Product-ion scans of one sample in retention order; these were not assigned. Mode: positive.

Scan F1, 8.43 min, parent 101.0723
100.0764 [222]
101.0716 [1000]

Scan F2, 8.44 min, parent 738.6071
145.1239 [1000]
161.1194 [248]
175.1330 [242]
217.1840 [290]
228.1197 [290]
262.1953 [205]
289.2371 [612]
290.2600 [188]
361.2907 [261]
367.1361 [167]
377.2094 [225]
433.3484 [468]
447.2884 [175]
457.1063 [165]
502.7641 [186]
505.4146 [261]
602.4352 [234]
612.9152 [234]
665.4039 [175]
692.9539 [194]
712.9875 [190]
721.5719 [453]
721.6069 [413]
722.5793 [685]
722.6421 [282]
723.5915 [196]
735.5043 [271]
736.4904 [445]

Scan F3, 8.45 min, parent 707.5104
89.0639 [41]
99.0824 [42]
101.0950 [123]
103.0763 [47]
117.0982 [37]
195.1426 [37]
224.1638 [42]
230.1187 [39]
231.1562 [32]
233.1742 [76]
273.2042 [71]
292.2261 [62]
303.1377 [32]
309.2274 [32]
321.2008 [32]
338.8096 [44]
349.2639 [49]
397.9500 [39]
483.3403 [51]
502.3536 [31]
541.3972 [49]
660.2735 [40]
661.6313 [32]
704.5355 [43]
704.9403 [30]
705.4723 [61]
705.5272 [47]
707.5024 [1000]

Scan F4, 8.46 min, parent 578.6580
127.1463 [31]
162.9088 [45]
198.8574 [35]
221.1505 [33]
251.2004 [48]
252.1696 [50]
254.8235 [25]
259.1708 [32]
317.0201 [30]
326.3698 [66]
327.3858 [27]
409.9601 [23]
433.2710 [32]
436.1651 [31]
443.1516 [40]
467.3181 [43]
508.3105 [29]
514.1063 [39]
536.3134 [31]
539.4175 [29]
565.7057 [41]
575.3694 [82]
575.7090 [63]
575.8922 [69]
576.0463 [119]
576.4055 [24]
576.4550 [25]
578.6570 [1000]

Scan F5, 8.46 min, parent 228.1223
168.1874 [182]
182.9568 [119]
201.9911 [171]
226.1194 [80]
228.1222 [1000]

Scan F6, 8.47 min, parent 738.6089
81.0301 [311]
117.0908 [261]
145.1241 [955]
146.1298 [742]
173.1360 [311]
228.1251 [549]
247.0558 [318]
281.0578 [295]
289.2347 [1000]
334.0848 [330]
417.2555 [337]
431.2898 [489]
433.2980 [330]
444.8037 [277]
511.3621 [348]
535.3490 [348]
567.1031 [303]
579.3541 [322]
644.4172 [292]
655.4544 [360]
667.4253 [284]
692.7397 [307]
698.9420 [265]
721.6161 [583]
735.4904 [724]
735.9955 [716]
736.6006 [307]
737.0110 [299]

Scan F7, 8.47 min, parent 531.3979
115.1132 [1000]
116.1186 [89]
117.0919 [861]
131.1034 [90]
135.1079 [120]
140.0657 [110]
145.1260 [96]
147.1022 [75]
158.1208 [94]
173.1206 [94]
173.1541 [711]
175.1314 [641]
191.1306 [91]
204.1521 [137]
228.1229 [163]
231.1964 [191]
233.1732 [544]
271.2639 [115]
277.1761 [116]
291.2310 [87]
349.2575 [124]
351.2651 [120]
360.2036 [97]
391.3384 [86]
427.3220 [87]
448.9029 [76]
465.3264 [172]
483.3437 [75]

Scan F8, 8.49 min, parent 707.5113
99.0807 [8]
117.0907 [13]
131.1051 [11]
175.1349 [23]
203.1393 [9]
207.1238 [8]
213.1087 [18]
215.1569 [15]
231.1572 [8]
233.1735 [16]
251.1850 [8]
255.1506 [9]
271.1492 [14]
291.7069 [10]
329.1890 [11]
368.2721 [8]
371.1678 [9]
375.2402 [10]
487.3203 [8]
598.9007 [8]
635.4062 [14]
657.4836 [8]
684.9622 [8]
703.5161 [11]
703.8657 [10]
704.5359 [30]
705.4915 [21]
707.5062 [1000]

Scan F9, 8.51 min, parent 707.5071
115.0774 [5]
147.1005 [5]
215.1609 [6]
233.1824 [10]
239.1614 [5]
314.1970 [5]
329.1916 [12]
349.2590 [5]
445.2809 [10]
447.2862 [5]
487.3281 [7]
503.3194 [6]
553.8857 [6]
621.3959 [16]
622.4023 [7]
703.5419 [7]
704.5291 [9]
704.9995 [6]
705.4940 [12]
705.7087 [6]
705.9971 [5]
707.5074 [1000]

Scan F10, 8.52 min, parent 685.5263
116.0797 [61]
117.0898 [66]
127.1590 [46]
135.0813 [67]
173.1189 [53]
177.1314 [101]
193.1261 [156]
210.0801 [49]
214.1740 [58]
220.1720 [56]
221.1380 [51]
261.2227 [1000]
262.2241 [118]
263.2393 [62]
309.2178 [114]
310.2165 [56]
319.2618 [518]
320.2704 [90]
377.3012 [123]
414.7029 [49]
436.3356 [50]
493.3992 [91]
553.3755 [51]
667.4982 [52]
682.1267 [48]
682.7876 [61]
683.5083 [69]
685.5274 [138]

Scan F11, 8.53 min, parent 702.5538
115.0762 [189]
133.0859 [183]
134.0997 [200]
162.9670 [198]
173.0980 [198]
233.1778 [293]
243.1555 [164]
253.1420 [158]
255.1542 [166]
261.2203 [960]
262.2234 [251]
319.2647 [370]
344.7568 [154]
346.2299 [234]
355.2013 [189]
367.2722 [164]
368.1172 [147]
389.0131 [152]
408.3116 [177]
564.5788 [149]
644.7613 [209]
659.4172 [398]
660.4443 [198]
685.5197 [173]
699.4815 [398]
699.9841 [505]
700.4915 [141]
702.5531 [1000]

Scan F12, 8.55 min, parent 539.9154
81.0343 [192]
89.0630 [150]
115.1116 [703]
117.0932 [1000]
157.1196 [181]
173.1525 [743]
173.2228 [188]
175.1384 [195]
176.1539 [144]
182.8781 [186]
193.1250 [172]
214.1586 [199]
215.1504 [248]
231.2048 [204]
233.1773 [203]
255.1492 [151]
271.1747 [155]
272.1998 [144]
289.2336 [210]
291.2199 [181]
301.2213 [259]
347.2788 [204]
371.2494 [279]
429.2813 [265]
454.7843 [170]
487.3296 [182]
537.3695 [159]
537.5510 [232]

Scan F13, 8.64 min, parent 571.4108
81.0308 [267]
99.0801 [137]
101.0992 [131]
103.0763 [131]
115.1138 [269]
117.0903 [284]
173.1555 [1000]
214.1606 [189]
227.2183 [133]
231.1965 [402]
233.1706 [122]
241.1148 [189]
243.1796 [169]
270.2324 [148]
272.6996 [154]
289.2304 [202]
289.2684 [128]
336.2533 [131]
344.2139 [169]
347.2840 [228]
349.2962 [127]
369.2696 [174]
372.2347 [131]
372.8047 [175]
413.2973 [151]
429.2856 [221]
504.3620 [157]
569.0091 [153]

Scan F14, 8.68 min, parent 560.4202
102.1004 [55]
115.0761 [141]
115.1131 [458]
117.0922 [1000]
118.0953 [96]
173.1535 [435]
174.1532 [55]
175.1324 [526]
203.1666 [48]
217.1752 [50]
231.1959 [112]
233.1724 [266]
234.1766 [54]
405.3222 [50]
465.3360 [45]

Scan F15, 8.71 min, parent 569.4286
81.0328 [284]
101.0978 [206]
115.1119 [575]
116.1162 [70]
117.0938 [366]
173.1538 [1000]
174.1575 [133]
175.1311 [94]
185.1361 [108]
214.1553 [417]
231.1964 [394]
233.1749 [202]
243.1736 [343]
289.2377 [112]
347.2846 [77]
348.2773 [66]
366.2816 [62]
369.2587 [143]
371.2392 [133]
387.2995 [63]
427.3136 [119]
429.2842 [83]
485.3444 [84]
487.3108 [76]
503.3562 [93]
543.3864 [74]
545.3685 [91]
569.4326 [92]

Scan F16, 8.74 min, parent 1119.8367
117.0894 [302]
173.1256 [281]
173.1553 [1000]
174.1605 [419]
175.1364 [243]
231.1896 [245]
233.1883 [198]
247.1849 [216]
248.1943 [254]
256.1269 [258]
289.2385 [395]
290.2378 [186]
347.2780 [521]
392.2626 [195]
407.2960 [222]
422.9406 [183]
436.6758 [275]
440.9912 [192]
521.4030 [186]
534.6434 [186]
724.8093 [201]
799.1812 [263]
877.8640 [198]
914.2710 [305]
954.0260 [177]
999.0343 [251]
1072.4348 [240]
1119.8339 [395]

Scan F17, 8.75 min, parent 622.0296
86.1086 [94]
103.0770 [87]
131.1089 [64]
145.1268 [142]
176.0909 [78]
187.1342 [91]
219.1521 [59]
228.1157 [201]
230.9297 [66]
231.0254 [61]
254.2447 [90]
269.9353 [75]
270.9254 [75]
291.9379 [64]
331.1311 [68]
349.9611 [68]
353.9536 [76]
359.2961 [77]
413.9701 [82]
467.2943 [67]
477.9947 [147]
483.3113 [81]
487.0902 [68]
540.0082 [122]
551.5170 [73]
558.0380 [86]
619.4310 [104]
622.0296 [1000]

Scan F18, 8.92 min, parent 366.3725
97.1028 [305]
209.0060 [347]
210.0388 [211]
228.1211 [1000]
261.2548 [286]
300.8824 [371]
322.9664 [291]
326.1377 [371]
349.3532 [197]

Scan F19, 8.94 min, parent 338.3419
169.0467 [146]
237.2215 [135]
242.2414 [124]
254.0288 [116]
257.0509 [87]
261.2657 [135]
278.1943 [118]
294.0380 [158]
302.7892 [33]
316.2340 [172]
321.3191 [116]
322.7414 [19]
338.3369 [1000]

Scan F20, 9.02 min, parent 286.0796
82.9489 [266]
106.9683 [334]
139.9465 [214]
167.0408 [175]
167.0821 [380]
202.8725 [237]
228.1213 [1000]
231.8506 [230]
233.9137 [237]
235.8915 [188]
243.8869 [438]
245.8869 [487]
267.2794 [263]
270.0742 [175]
284.2987 [724]

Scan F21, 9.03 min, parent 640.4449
99.0816 [7]
101.0594 [7]
101.0973 [25]
115.1119 [30]
117.0922 [9]
173.1535 [14]
174.1573 [11]
185.1372 [8]
214.1570 [9]
233.1782 [9]
243.1811 [12]
272.7459 [6]
301.2234 [8]
321.2932 [6]
360.2652 [7]
369.2635 [14]
446.8252 [5]
485.3590 [6]
505.3394 [6]
600.4321 [7]
620.3958 [9]
623.6860 [5]
629.4545 [6]
630.4468 [11]
637.9611 [31]
638.0258 [11]
638.4751 [27]
640.4448 [1000]

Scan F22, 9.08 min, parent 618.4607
101.0988 [88]
115.0731 [99]
115.1124 [630]
116.1193 [47]
117.0914 [832]
118.0968 [48]
157.1195 [75]
159.1337 [42]
173.1534 [595]
174.1554 [59]
175.1340 [1000]
176.1379 [102]
223.8854 [47]
231.1967 [118]
233.1742 [552]
234.1772 [119]
291.2215 [132]
349.2569 [95]
350.2590 [55]
407.3031 [81]
452.7262 [41]
465.3583 [53]
466.3436 [42]
483.3557 [42]
523.3747 [41]
541.4010 [64]
581.4305 [51]

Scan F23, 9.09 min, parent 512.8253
107.9682 [474]
109.9411 [260]
188.9110 [613]
209.1925 [434]
225.9494 [64]
228.1237 [1000]
245.0350 [457]
303.0559 [104]
305.1385 [422]
363.7897 [243]
371.1528 [301]
379.7888 [139]
401.8029 [347]
426.8052 [457]
451.0122 [295]
453.7830 [659]
467.9747 [173]
470.3284 [306]
487.7751 [260]
490.7922 [231]

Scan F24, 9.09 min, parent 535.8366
98.9821 [89]
228.1376 [83]
230.0983 [151]
247.8207 [83]
262.8524 [102]
273.7967 [78]
281.2931 [210]
282.2789 [1000]
289.8089 [171]
293.9014 [78]
299.3072 [72]
318.7869 [109]
363.0620 [82]
363.7890 [134]
365.1784 [77]
377.7810 [76]
399.1987 [90]
453.7885 [76]
454.7792 [131]
465.7697 [110]
471.7961 [182]
472.7992 [131]
477.2918 [77]
489.8043 [457]
490.8132 [120]
501.4890 [72]
512.8245 [160]
533.3790 [88]

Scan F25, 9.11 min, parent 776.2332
167.0552 [139]
223.0660 [197]
224.0678 [170]
266.9951 [115]
267.9998 [120]
281.0538 [631]
282.0612 [108]
297.0862 [189]
299.0614 [310]
341.0153 [113]
355.0691 [1000]
356.0680 [381]
359.0238 [101]
360.0298 [114]
371.1033 [825]
372.0957 [213]
373.0978 [180]
429.0886 [191]
430.0885 [175]
431.0916 [108]
445.1205 [390]
446.1162 [247]
447.1156 [114]
503.1023 [110]
519.1290 [118]
741.1971 [137]
742.1909 [113]
776.2415 [112]

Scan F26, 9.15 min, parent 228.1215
175.1386 [132]
185.9676 [86]
186.1125 [95]
191.0007 [85]
211.1367 [92]
228.1242 [1000]

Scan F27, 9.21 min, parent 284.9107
82.9438 [131]
97.1007 [184]
201.1255 [76]
215.8872 [69]
217.8895 [138]
222.0106 [104]
228.1196 [1000]
230.8611 [151]
243.8905 [270]
244.8792 [155]
251.9163 [93]
261.8984 [91]
267.1592 [109]
283.2885 [142]

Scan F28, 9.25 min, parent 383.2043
147.1019 [83]
174.1449 [87]
220.9458 [82]
228.1236 [156]
281.1259 [83]
327.1397 [91]
338.3373 [271]
361.9510 [153]
380.0527 [161]
383.2062 [1000]

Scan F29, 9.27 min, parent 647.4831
99.0838 [161]
115.0765 [143]
115.1123 [344]
117.0921 [714]
117.1144 [211]
158.1222 [91]
173.1537 [1000]
174.1591 [155]
175.1327 [712]
176.1358 [186]
231.1947 [410]
233.1735 [387]
234.1752 [99]
289.2362 [81]
291.2162 [438]
291.3533 [81]
297.2634 [89]
351.2703 [114]
361.0406 [86]
383.2126 [78]
407.3044 [139]
407.3547 [94]
465.3471 [160]
581.4127 [90]
601.7267 [81]
645.4222 [96]
645.4719 [105]
645.5151 [98]

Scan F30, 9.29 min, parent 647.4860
101.0967 [123]
115.0647 [118]
115.1140 [871]
117.0921 [1000]
118.0926 [85]
123.1145 [64]
159.1385 [118]
173.1291 [88]
173.1548 [829]
174.1562 [158]
175.1328 [613]
175.1603 [86]
176.1386 [62]
226.1642 [95]
231.1603 [96]
231.1939 [178]
233.1758 [621]
234.1812 [81]
235.1860 [128]
268.9253 [66]
289.2394 [97]
291.2152 [418]
349.2557 [270]
389.2583 [61]
447.3060 [90]
583.4390 [89]
600.4266 [85]
645.4329 [82]

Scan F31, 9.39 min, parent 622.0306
113.0493 [200]
117.0550 [136]
117.0980 [160]
150.1378 [160]
191.9035 [132]
219.0328 [148]
227.8987 [166]
227.9283 [148]
228.9071 [140]
243.9547 [160]
290.9227 [158]
298.7164 [91]
344.1730 [89]
348.7349 [113]
376.9463 [103]
381.3661 [101]
413.9830 [119]
455.9831 [121]
483.2957 [168]
540.0106 [152]
549.3572 [178]
557.9677 [170]
561.3968 [115]
579.5536 [109]
580.9730 [81]
607.3765 [121]
619.5251 [103]
622.0276 [1000]

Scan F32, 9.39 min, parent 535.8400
179.0741 [228]
215.7925 [221]
246.8105 [362]
262.2528 [237]
270.1293 [197]
273.7965 [179]
274.7968 [747]
282.2852 [770]
290.7973 [181]
299.3017 [215]
300.3246 [210]
308.8716 [163]
318.7882 [628]
319.8034 [168]
322.2029 [195]
363.7998 [172]
379.7755 [282]
379.8173 [166]
408.7903 [1000]
453.7884 [436]
471.7968 [962]
472.7957 [414]
489.8043 [770]
499.3651 [275]
518.4954 [418]
519.5173 [172]
533.3889 [300]
533.4682 [260]

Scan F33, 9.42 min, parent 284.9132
115.9628 [539]
120.9436 [375]
124.0916 [254]
126.9015 [151]
162.0854 [323]
215.9035 [52]
220.8717 [289]
226.1019 [310]
228.1181 [228]
230.8708 [289]
233.8991 [259]
243.8840 [1000]
244.8830 [129]
245.8848 [569]
261.8895 [849]
261.9442 [129]
262.2488 [73]
284.9134 [207]

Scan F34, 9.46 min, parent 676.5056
101.0952 [95]
115.0775 [110]
115.1148 [311]
117.0702 [122]
117.0921 [733]
157.1211 [157]
173.1531 [1000]
175.1327 [548]
175.1668 [96]
231.2005 [434]
233.1720 [203]
234.1815 [124]
249.2062 [101]
251.1826 [96]
280.2621 [110]
291.1497 [112]
291.2152 [329]
332.2426 [105]
347.2456 [106]
349.2605 [122]
468.1489 [110]
491.2774 [104]
495.2560 [113]
495.2814 [144]
523.3708 [109]
651.4640 [98]
663.4453 [189]
673.4554 [98]

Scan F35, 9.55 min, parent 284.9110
163.1465 [389]
202.8641 [317]
204.8728 [242]
210.8822 [270]
220.8798 [278]
226.1103 [294]
228.1224 [246]
229.1213 [349]
230.8715 [222]
240.1456 [44]
240.2297 [242]
243.8869 [1000]
261.8932 [428]
279.9081 [71]

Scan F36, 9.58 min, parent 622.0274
117.0927 [279]
186.1529 [134]
194.8472 [122]
220.1400 [84]
228.1388 [105]
228.9234 [110]
229.9190 [83]
265.9468 [84]
267.9391 [157]
310.9898 [104]
337.2952 [125]
340.1135 [92]
394.9778 [128]
414.9551 [89]
433.2588 [96]
451.9416 [101]
476.0040 [126]
521.8760 [92]
525.3331 [137]
540.0107 [140]
541.1431 [86]
563.3154 [101]
579.0013 [93]
581.0831 [84]
608.4064 [90]
619.4290 [110]
619.5140 [98]
622.0278 [1000]

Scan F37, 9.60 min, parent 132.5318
91.0039 [259]
92.9043 [259]
111.0212 [1000]
115.9599 [271]
123.9667 [354]

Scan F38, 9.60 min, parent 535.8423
98.9899 [348]
121.0993 [296]
192.1148 [367]
217.8687 [419]
225.1286 [464]
273.8242 [337]
282.2775 [1000]
283.2746 [412]
289.7881 [419]
306.9312 [285]
318.7971 [547]
319.7886 [435]
324.8082 [337]
363.7915 [341]
381.7938 [382]
381.8465 [303]
408.7943 [910]
426.7955 [341]
442.8240 [337]
453.7839 [914]
462.2307 [371]
469.8144 [367]
471.7384 [270]
472.7878 [315]
489.8033 [693]
510.8368 [330]
512.8204 [315]
523.0851 [322]

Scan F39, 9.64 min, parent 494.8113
98.9844 [264]
172.8603 [178]
183.2126 [235]
190.8731 [246]
190.9861 [209]
227.0469 [196]
250.2209 [191]
260.1465 [188]
271.3279 [371]
273.8007 [209]
274.7978 [305]
291.8093 [342]
310.0449 [191]
318.7864 [329]
346.7505 [209]
350.9734 [178]
361.7934 [426]
408.8011 [282]
419.3466 [188]
451.8020 [185]
452.9818 [258]
453.7867 [1000]
465.7739 [243]
471.0206 [222]
471.7943 [264]
489.8129 [491]
491.7897 [303]
492.4531 [332]

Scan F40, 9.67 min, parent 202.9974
76.0760 [345]
114.9561 [199]
135.9925 [402]
143.9691 [634]
156.9994 [321]
161.9701 [1000]
178.9602 [463]
179.9794 [297]
202.9962 [321]

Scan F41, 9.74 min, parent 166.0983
124.0872 [385]
149.0489 [1000]

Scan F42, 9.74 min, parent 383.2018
138.0723 [158]
206.1330 [63]
267.0822 [134]
268.1595 [164]
278.0563 [206]
300.0254 [254]
324.3140 [90]
347.3340 [125]
360.9454 [221]
383.2000 [1000]

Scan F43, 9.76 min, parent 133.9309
112.5161 [295]
115.9637 [211]
121.6819 [49]
133.9298 [1000]

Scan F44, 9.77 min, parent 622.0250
146.1086 [1000]
153.1405 [710]
185.9740 [589]
186.1258 [766]
223.9395 [427]
226.9113 [685]
228.1178 [565]
233.1793 [548]
242.8319 [468]
247.9422 [637]
254.9339 [508]
262.0579 [573]
263.0721 [742]
277.0983 [484]
279.2322 [589]
287.1674 [548]
291.2132 [427]
331.9542 [419]
342.1558 [500]
366.3766 [476]
367.0671 [532]
396.9475 [452]
451.0745 [589]
534.6364 [532]
579.4234 [532]
579.5488 [629]
582.9627 [726]
585.4636 [492]

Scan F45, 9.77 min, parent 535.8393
143.9572 [274]
216.8236 [198]
228.1183 [213]
230.8289 [245]
246.8071 [257]
269.8259 [216]
274.7999 [790]
282.2798 [918]
318.7561 [207]
318.7946 [738]
336.8112 [248]
363.7931 [921]
375.7966 [245]
408.7846 [420]
426.8038 [239]
453.7916 [1000]
469.8026 [283]
470.8321 [219]
471.8003 [292]
472.9537 [210]
487.8169 [426]
489.8120 [510]
490.8034 [230]
492.8073 [306]
494.8107 [469]
508.8001 [201]
512.8337 [242]
533.4112 [242]

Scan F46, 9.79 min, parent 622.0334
83.0211 [180]
150.1279 [224]
158.9868 [158]
161.0720 [189]
163.9832 [274]
173.9381 [66]
228.1978 [135]
270.9179 [185]
281.2494 [192]
285.0201 [135]
302.7023 [142]
313.0694 [78]
392.9707 [66]
456.1605 [146]
476.0121 [187]
477.9892 [94]
510.1942 [155]
518.9285 [116]
539.2593 [100]
561.3010 [87]
579.3785 [119]
581.3566 [68]
581.4929 [105]
585.0367 [142]
616.4162 [139]
619.3998 [249]
620.4059 [94]
622.0308 [1000]

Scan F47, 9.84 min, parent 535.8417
203.0598 [167]
218.8675 [153]
245.7429 [159]
266.1457 [178]
274.8001 [427]
281.3031 [249]
282.2750 [427]
289.7883 [433]
290.7947 [303]
299.3032 [260]
318.7862 [280]
336.7957 [213]
363.7850 [653]
379.7808 [184]
408.7917 [379]
410.7627 [159]
416.9258 [153]
419.1597 [151]
421.2289 [410]
426.8068 [209]
444.8116 [165]
453.7866 [1000]
469.7880 [266]
471.7948 [517]
489.7981 [759]
494.8201 [199]
512.8071 [349]
533.4409 [213]

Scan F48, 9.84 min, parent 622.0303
187.9532 [172]
226.1085 [165]
271.1543 [109]
336.9853 [209]
351.9542 [107]
370.9654 [82]
371.2289 [147]
425.0781 [154]
445.2682 [140]
454.0648 [120]
495.8968 [127]
558.0999 [180]
577.9690 [205]
580.0483 [120]
582.5726 [118]
584.2797 [109]
592.3485 [131]
599.5260 [60]
603.4257 [100]
619.3132 [192]
619.4800 [114]
620.4946 [114]
622.0227 [1000]

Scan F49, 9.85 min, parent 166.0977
124.0915 [134]
125.9838 [159]
166.1003 [1000]

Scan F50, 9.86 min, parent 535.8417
229.8064 [269]
263.8201 [269]
281.2914 [342]
282.2739 [440]
316.7922 [208]
318.7903 [699]
319.8122 [234]
336.7983 [234]
338.8020 [239]
341.0541 [191]
352.2734 [193]
363.7945 [352]
365.8006 [266]
381.8063 [264]
408.7993 [344]
410.7878 [214]
426.8016 [339]
426.9127 [224]
449.8209 [246]
471.7935 [480]
478.3082 [229]
489.8117 [1000]
490.8055 [455]
494.7827 [236]
495.8028 [193]
521.5192 [186]
533.2699 [234]
535.8449 [264]

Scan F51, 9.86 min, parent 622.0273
250.9218 [196]
269.9296 [129]
270.9178 [119]
283.9907 [107]
288.9817 [87]
298.0200 [99]
316.9980 [113]
339.0187 [169]
340.9800 [149]
351.9585 [89]
369.8283 [103]
373.2018 [113]
375.2251 [97]
377.9702 [85]
378.9512 [139]
391.9630 [119]
423.0197 [93]
456.1382 [85]
477.9866 [83]
537.0536 [141]
538.0145 [123]
540.0237 [91]
575.9213 [232]
576.0062 [143]
579.9854 [101]
603.6346 [81]
619.4402 [129]
622.0243 [1000]

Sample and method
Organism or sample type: Homo sapiens
Instrument: maXis
Preparation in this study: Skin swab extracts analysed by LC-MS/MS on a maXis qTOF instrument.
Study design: Skin swab extracts from human subjects, including lesions, were analysed by LC-MS/MS for untargeted metabolomics. Swabs were arranged on two plates, with blanks, pooled QCs, saline and lotion controls.
Sample: material: skin swab extract
Dataset: skin swabs
